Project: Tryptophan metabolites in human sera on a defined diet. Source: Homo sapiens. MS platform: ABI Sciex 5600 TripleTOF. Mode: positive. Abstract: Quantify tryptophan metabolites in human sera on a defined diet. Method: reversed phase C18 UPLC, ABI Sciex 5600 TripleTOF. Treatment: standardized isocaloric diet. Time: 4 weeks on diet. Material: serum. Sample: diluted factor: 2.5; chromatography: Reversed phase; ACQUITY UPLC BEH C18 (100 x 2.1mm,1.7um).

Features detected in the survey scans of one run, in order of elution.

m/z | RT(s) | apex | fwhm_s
371.274 | 936 | 2.1e2 | 21
384.373 | 936 | 1.9e2 | 37
378.309 | 936 | 1.8e2 | 16
253.246 | 936 | 1.6e2 | 9
220.136 | 936 | 1.5e2 | 32
266.208 | 936 | 1.3e2 | 11
326.346 | 938 | 1.2e3 | 28
463.401 | 938 | 6.8e2 | 12
407.390 | 938 | 5.6e2 | 23
469.387 | 938 | 5.1e2 | 25
324.330 | 938 | 4.2e2 | 16
359.347 | 938 | 3.4e2 | 18
435.402 | 938 | 3.1e2 | 16
383.255 | 938 | 3.0e2 | 16
320.296 | 938 | 2.9e2 | 9
461.390 | 938 | 2.4e2 | 25
341.135 | 938 | 2.2e2 | 48
454.339 | 938 | 2.0e2 | 23
439.403 | 938 | 1.7e2 | 37
411.307 | 938 | 1.6e2 | 16
477.421 | 938 | 1.6e2 | 25
262.182 | 938 | 1.2e2 | 12
497.492 | 938 | 1.1e2 | 16
313.311 | 938 | 1.1e2 | 25
339.225 | 941 | 1.3e3 | 16
305.282 | 941 | 1.2e3 | 16
279.265 | 941 | 1.0e3 | 16
241.244 | 941 | 9.1e2 | 16
143.121 | 941 | 8.6e2 | 16
331.304 | 941 | 7.0e2 | 7
401.342 | 941 | 6.5e2 | 9
177.182 | 941 | 6.2e2 | 18
163.165 | 941 | 6.1e2 | 18
113.142 | 941 | 5.7e2 | 21
153.143 | 941 | 5.7e2 | 18
389.317 | 941 | 5.5e2 | 16
236.192 | 941 | 4.9e2 | 14
343.262 | 941 | 4.8e2 | 12
127.160 | 941 | 4.4e2 | 16
417.390 | 941 | 4.3e2 | 12
